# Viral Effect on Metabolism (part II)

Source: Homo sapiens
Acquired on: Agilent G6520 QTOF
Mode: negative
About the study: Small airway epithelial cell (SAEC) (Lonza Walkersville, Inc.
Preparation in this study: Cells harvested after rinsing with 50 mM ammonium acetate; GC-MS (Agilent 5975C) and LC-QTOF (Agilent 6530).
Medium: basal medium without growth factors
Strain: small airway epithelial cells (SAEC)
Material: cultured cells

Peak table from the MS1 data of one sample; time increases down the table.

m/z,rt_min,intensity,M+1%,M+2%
145.061,10.24,1.4e3,-,-
269.244,10.24,1.3e3,-,-
424.079,10.26,2.0e3,-,-
389.118,10.28,2.7e3,-,-
1041.314,10.28,2.5e3,-,-
1167.261,10.28,2.2e3,-,-
565.102,10.28,1.8e3,-,-
801.215,10.28,1.5e3,-,-
774.228,10.28,1.5e3,-,-
1035.305,10.28,1.2e3,-,-
285.047,10.28,1.2e3,-,-
743.177,10.28,1.2e3,-,-
1021.334,10.29,1.4e3,-,-
522.154,10.29,1.4e3,-,-
782.236,10.29,1.3e3,53,-
135.032,10.29,1.2e3,-,-
335.067,10.31,3.7e3,-,-
505.080,10.31,3.2e3,28,-
1033.306,10.31,2.6e3,-,-
419.053,10.31,2.3e3,-,-
602.158,10.31,2.2e3,-,-
281.100,10.31,1.7e3,-,-
211.064,10.31,1.6e3,-,-
663.371,10.31,1.5e3,-,-
761.250,10.31,1.5e3,-,-
501.171,10.33,2.5e3,-,-
343.074,10.33,2.5e3,-,-
581.169,10.33,2.1e3,-,-
908.268,10.33,1.9e3,-,-
767.144,10.33,1.8e3,-,-
1146.282,10.33,1.6e3,72,-
527.158,10.33,1.5e3,-,-
775.224,10.33,1.4e3,-,-
305.073,10.33,1.2e3,-,-
417.069,10.34,1.4e3,-,-
773.225,10.36,3.6e3,-,-
451.161,10.36,3.3e3,-,-
535.127,10.36,2.9e3,32,-
908.248,10.36,2.0e3,-,-
795.206,10.36,1.8e3,-,-
479.180,10.36,1.8e3,-,-
515.145,10.36,1.8e3,-,-
146.048,10.36,1.7e3,-,-
605.132,10.36,1.7e3,-,-
997.351,10.36,1.6e3,-,-
262.073,10.36,1.5e3,-,-
1034.307,10.36,1.4e3,-,-
390.116,10.36,1.3e3,-,-
531.217,10.36,1.2e3,-,-
435.123,10.38,3.6e3,-,-
865.215,10.38,2.5e3,-,-
589.063,10.38,1.8e3,-,-
930.252,10.38,1.3e3,-,-
648.193,10.39,3.6e3,37,-
1145.279,10.39,3.5e3,-,-
241.092,10.39,2.1e3,-,-
861.234,10.39,2.0e3,-,-
514.148,10.39,1.7e3,-,-
887.197,10.39,1.6e3,-,-
881.024,10.39,1.5e3,-,-
470.119,10.39,1.2e3,-,-
135.030,10.39,1.2e3,-,-
275.049,10.41,3.7e3,-,-
419.049,10.41,2.7e3,-,-
343.072,10.41,2.6e3,-,-
670.177,10.41,2.1e3,-,-
991.166,10.41,1.7e3,-,-
687.112,10.41,1.4e3,-,-
456.200,10.41,1.3e3,-,-
219.086,10.41,1.2e3,-,-
172.005,10.41,1.2e3,-,-
255.110,10.41,1.2e3,-,-
707.115,10.43,2.4e3,-,-
865.471,10.43,2.4e3,-,-
543.136,10.43,2.4e3,-,-
705.388,10.43,2.2e3,-,-
879.188,10.43,1.6e3,-,-
901.171,10.43,1.2e3,-,-
909.178,10.43,1.2e3,-,-
542.140,10.44,3.5e3,-,-
365.261,10.44,1.5e3,-,-
439.049,10.44,1.3e3,-,-
425.060,10.46,3.9e3,22,-
863.492,10.46,3.4e3,57,-
886.200,10.46,2.3e3,-,-
529.043,10.46,2.3e3,-,-
719.399,10.46,2.0e3,-,-
201.029,10.46,1.7e3,-,-
619.113,10.46,1.6e3,-,-
689.397,10.48,3.8e3,-,-
604.139,10.48,2.8e3,-,-
258.055,10.48,2.0e3,-,-
672.374,10.48,1.9e3,-,-
703.382,10.48,1.7e3,-,-
661.094,10.48,1.7e3,-,-
130.047,10.48,1.6e3,-,-
448.047,10.48,1.4e3,-,-
436.123,10.48,1.4e3,-,-
205.058,10.48,1.3e3,-,-
236.078,10.48,1.3e3,-,-
706.387,10.48,1.2e3,-,-
357.039,10.49,2.5e3,-,-
381.003,10.49,2.2e3,-,-
663.378,10.49,2.0e3,-,-
687.098,10.49,1.8e3,-,-
253.217,10.49,1.8e3,-,-
313.080,10.49,1.8e3,-,-
929.163,10.49,1.3e3,-,-
837.477,10.51,2.4e3,63,-
717.399,10.51,2.3e3,-,-
487.030,10.51,2.2e3,-,-
1013.145,10.51,2.0e3,-,-
641.090,10.51,1.8e3,-,-
199.170,10.51,1.5e3,-,-
670.356,10.51,1.4e3,-,-
399.028,10.51,1.3e3,-,-
733.406,10.51,1.2e3,-,-
747.413,10.51,1.2e3,59,-
210.039,10.53,3.8e3,-,-
731.082,10.53,3.3e3,75,-
704.370,10.53,2.8e3,-,-
529.040,10.53,2.1e3,-,-
690.388,10.53,2.0e3,-,-
633.299,10.53,1.7e3,-,-
745.418,10.53,1.7e3,-,-
647.346,10.53,1.6e3,-,-
702.375,10.53,1.5e3,-,-
1035.121,10.53,1.5e3,-,-
732.415,10.53,1.4e3,-,-
729.105,10.53,1.3e3,-,-
432.080,10.54,3.3e3,-,-
688.371,10.54,2.5e3,-,-
793.058,10.54,2.1e3,-,-
718.393,10.54,1.8e3,-,-
156.954,10.54,1.7e3,-,-
715.409,10.54,1.6e3,-,-
730.390,10.54,1.4e3,-,-
866.461,10.54,1.4e3,-,-
753.064,10.56,3.3e3,-,-
359.031,10.56,2.9e3,-,-
590.254,10.56,2.7e3,39,-
487.023,10.56,2.5e3,-,-
662.356,10.56,1.2e3,-,-
225.080,10.58,2.5e3,-,-
674.358,10.58,1.7e3,70,100
691.384,10.58,1.6e3,-,-
859.026,10.58,1.3e3,-,-
367.037,10.59,1.8e3,-,-
211.062,10.59,1.7e3,-,-
553.005,10.59,1.7e3,-,-
493.125,10.59,1.5e3,-,-
576.964,10.61,3.3e3,-,-
518.186,10.61,2.3e3,-,-
315.043,10.61,1.8e3,-,-
660.951,10.61,1.7e3,-,-
516.063,10.61,1.7e3,-,-
538.043,10.61,1.4e3,-,-
682.930,10.61,1.3e3,-,-
195.083,10.61,1.3e3,-,-
547.211,10.63,3.6e3,34,26
387.026,10.63,1.6e3,-,-
192.066,10.63,1.5e3,-,-
480.973,10.63,1.3e3,-,-
277.038,10.63,1.2e3,-,-
352.943,10.64,3.1e3,-,-
410.988,10.64,2.7e3,-,-
421.010,10.64,1.9e3,-,-
660.946,10.64,1.5e3,-,-
605.998,10.64,1.3e3,-,-
262.952,10.64,1.2e3,-,-
371.075,10.64,1.2e3,-,-
574.261,10.64,1.1e3,-,-
467.149,10.66,1.5e3,-,-
199.168,10.66,1.5e3,-,-
511.315,10.66,1.2e3,-,-
527.148,10.68,2.5e3,-,-
190.010,10.68,2.2e3,-,-
329.062,10.68,1.5e3,-,-
218.985,10.68,1.3e3,-,-
368.975,10.69,2.8e3,-,-
376.905,10.69,1.5e3,-,-
275.099,10.69,1.4e3,-,-
301.053,10.69,1.4e3,-,-
511.134,10.69,1.2e3,-,-
548.220,10.69,1.2e3,-,-
255.981,10.71,3.5e3,-,-
232.021,10.71,2.5e3,-,-
339.044,10.71,2.1e3,-,-
272.010,10.71,1.3e3,-,-
612.795,10.71,1.2e3,-,-
405.177,10.73,3.0e3,-,-
434.947,10.73,1.8e3,-,-
354.124,10.73,1.3e3,-,-
606.356,10.73,1.2e3,-,-
533.121,10.74,2.1e3,-,-
222.930,10.74,1.5e3,-,-
467.154,10.74,1.4e3,-,-
639.086,10.74,1.2e3,-,-
756.417,10.74,1.2e3,-,-
427.160,10.76,2.6e3,-,-
99.006,10.76,2.1e3,-,-
228.104,10.76,1.9e3,-,-
273.043,10.76,1.9e3,-,-
367.115,10.76,1.7e3,-,-
411.043,10.76,1.7e3,-,-
295.973,10.76,1.6e3,-,-
754.433,10.76,1.2e3,-,-
435.125,10.76,1.2e3,-,-
258.985,10.78,1.9e3,-,-
330.981,10.78,1.8e3,-,-
297.045,10.78,1.6e3,-,-
192.062,10.78,1.6e3,-,-
180.953,10.78,1.6e3,-,-
415.066,10.78,1.5e3,-,-
461.288,10.78,1.2e3,-,-
333.066,10.79,3.1e3,-,-
563.323,10.79,2.5e3,-,-
349.097,10.79,1.7e3,-,-
564.327,10.79,1.5e3,-,-
423.096,10.79,1.3e3,-,-
418.087,10.79,1.3e3,-,-
392.936,10.79,1.3e3,-,-
537.307,10.79,1.2e3,-,-
538.305,10.79,1.2e3,-,-
203.056,10.81,3.2e3,-,-
296.121,10.81,1.7e3,-,-
440.861,10.81,1.7e3,-,-
343.127,10.81,1.5e3,-,-
318.104,10.81,1.3e3,-,-
462.990,10.83,3.8e3,-,-
397.019,10.83,3.8e3,-,-
502.984,10.83,2.3e3,-,-
263.011,10.83,2.2e3,-,-
361.946,10.83,1.7e3,-,-
419.150,10.83,1.6e3,-,-
342.102,10.83,1.5e3,-,-
459.143,10.83,1.4e3,-,-
608.371,10.83,1.3e3,-,-
755.453,10.83,1.3e3,-,-
373.058,10.84,2.4e3,-,-
568.956,10.84,2.3e3,-,-
580.349,10.84,2.3e3,-,-
269.042,10.84,2.1e3,-,-
439.026,10.84,1.9e3,-,-
163.049,10.84,1.8e3,-,-
473.276,10.84,1.5e3,-,-
309.102,10.86,3.1e3,-,-
480.969,10.86,1.5e3,-,-
309.026,10.86,1.4e3,-,-
609.349,10.86,1.4e3,-,-
156.955,10.88,2.8e3,-,-
590.261,10.88,1.3e3,-,-
165.063,10.88,1.2e3,-,-
164.978,10.89,3.0e3,-,-
447.270,10.89,1.7e3,-,-
444.973,10.89,1.5e3,-,-
242.948,10.89,1.5e3,-,-
353.176,10.89,1.4e3,-,-
345.010,10.91,2.9e3,-,-
246.898,10.91,2.1e3,-,-
582.359,10.91,1.5e3,-,-
334.140,10.91,1.5e3,-,-
165.017,10.91,1.4e3,-,-
412.993,10.91,1.2e3,-,-
474.964,10.91,1.2e3,-,-
456.834,10.93,1.5e3,-,-
497.271,10.93,1.2e3,-,-
280.979,10.94,3.2e3,-,-
310.932,10.94,2.6e3,-,-
98.952,10.94,2.1e3,-,-
238.959,10.94,1.4e3,-,-
478.963,10.94,1.2e3,-,-
506.831,10.96,1.4e3,-,-
360.989,10.98,1.8e3,-,-
129.090,10.98,1.3e3,-,-
339.042,10.99,2.2e3,-,-
286.102,10.99,1.9e3,-,-
387.030,10.99,1.5e3,-,-
255.026,11.01,2.9e3,-,-
261.061,11.01,1.6e3,-,-
277.026,11.01,1.3e3,-,-
388.131,11.01,1.3e3,-,-
271.030,11.01,1.2e3,-,-
345.084,11.03,2.4e3,-,-
275.104,11.03,1.4e3,-,-
305.027,11.04,3.2e3,-,-
352.862,11.04,1.8e3,-,-
276.941,11.04,1.7e3,-,-
568.951,11.04,1.2e3,-,-
243.071,11.04,1.2e3,-,-
249.039,11.06,3.4e3,-,-
205.054,11.06,2.6e3,-,-
307.028,11.06,1.2e3,-,-
263.013,11.08,1.9e3,-,-
334.137,11.08,1.7e3,-,-
444.250,11.08,1.2e3,-,-
293.178,11.09,1.3e3,-,-
297.041,11.09,1.2e3,-,-
339.038,11.11,2.1e3,-,-
380.985,11.11,1.5e3,-,-
480.968,11.11,1.4e3,-,-
373.051,11.11,1.3e3,-,-
368.978,11.13,1.5e3,-,-
165.019,11.13,1.5e3,-,-
275.101,11.14,1.4e3,-,-
444.970,11.14,1.4e3,-,-
365.101,11.14,1.2e3,-,-
134.973,11.16,2.1e3,-,-
416.844,11.16,1.9e3,-,-
513.286,11.16,1.2e3,-,-
489.286,11.18,2.0e3,-,-
310.927,11.18,1.7e3,-,-
286.912,11.18,1.5e3,-,-
354.855,11.18,1.4e3,-,-
273.035,11.19,1.4e3,-,-
271.025,11.19,1.3e3,-,-
274.054,11.21,2.4e3,-,-
275.052,11.21,1.6e3,-,-
635.353,11.23,1.4e3,48,-
214.942,11.23,1.4e3,-,-
412.994,11.23,1.3e3,-,-
478.965,11.23,1.2e3,-,-
313.184,11.24,1.8e3,-,-
325.027,11.24,1.6e3,-,-
391.240,11.24,1.3e3,-,-
531.281,11.24,1.2e3,-,-
132.998,11.24,1.2e3,-,-
350.868,11.26,2.3e3,-,-
444.976,11.26,1.3e3,-,-
497.277,11.26,1.3e3,-,-
474.261,11.26,1.2e3,-,-
347.218,11.26,1.2e3,-,-
517.282,11.28,1.3e3,-,-
244.906,11.29,2.6e3,-,-
372.999,11.29,1.9e3,-,-
307.027,11.29,1.8e3,-,-
302.945,11.29,1.7e3,-,-
591.328,11.29,1.4e3,-,-
608.384,11.29,1.2e3,-,-
253.215,11.29,1.2e3,-,-
291.097,11.31,2.3e3,-,-
248.050,11.31,1.3e3,-,-
263.063,11.33,3.4e3,-,-
430.973,11.33,1.6e3,-,-
517.287,11.33,1.6e3,-,-
255.023,11.34,1.8e3,-,-
472.253,11.34,1.7e3,-,-
267.036,11.34,1.4e3,-,-
358.170,11.34,1.4e3,-,-
462.280,11.34,1.2e3,-,-
174.955,11.34,1.2e3,-,-
513.287,11.36,1.5e3,-,-
196.993,11.36,1.2e3,-,-
194.941,11.38,2.6e3,-,-
302.949,11.38,1.5e3,-,-
444.970,11.38,1.2e3,-,-
211.064,11.39,1.7e3,-,-
178.983,11.39,1.5e3,-,-
380.977,11.39,1.5e3,-,-
435.280,11.39,1.4e3,-,-
132.996,11.39,1.4e3,-,-
497.272,11.39,1.2e3,-,-
476.324,11.41,1.4e3,-,-
368.915,11.41,1.2e3,-,-
432.820,11.41,1.2e3,-,-
254.959,11.43,2.7e3,-,-
235.180,11.43,1.7e3,-,-
275.050,11.43,1.6e3,-,-
426.960,11.43,1.2e3,-,-
326.901,11.43,1.2e3,-,-
358.166,11.44,1.5e3,-,-
180.953,11.46,2.0e3,-,-
366.843,11.46,1.4e3,-,-
592.329,11.46,1.2e3,-,-
435.275,11.48,1.6e3,-,-
177.984,11.48,1.5e3,-,-
380.983,11.48,1.4e3,-,-
376.963,11.48,1.2e3,-,-
502.259,11.49,1.3e3,-,-
463.289,11.51,1.8e3,-,-
235.182,11.53,1.6e3,-,-
196.990,11.53,1.5e3,-,-
238.902,11.53,1.4e3,-,-
418.252,11.53,1.4e3,-,-
432.816,11.53,1.3e3,-,-
347.213,11.53,1.3e3,-,-
243.076,11.54,2.7e3,-,-
286.915,11.54,1.9e3,-,-
360.932,11.54,1.6e3,-,-
345.009,11.54,1.5e3,-,-
176.929,11.54,1.2e3,-,-
537.333,11.54,1.2e3,-,-
516.285,11.54,1.2e3,-,-
430.973,11.56,1.4e3,-,-
325.017,11.56,1.3e3,-,-
209.069,11.58,2.8e3,-,-
278.927,11.58,1.8e3,-,-
582.372,11.59,1.8e3,-,-
174.954,11.59,1.3e3,-,-
358.170,11.61,1.5e3,-,-
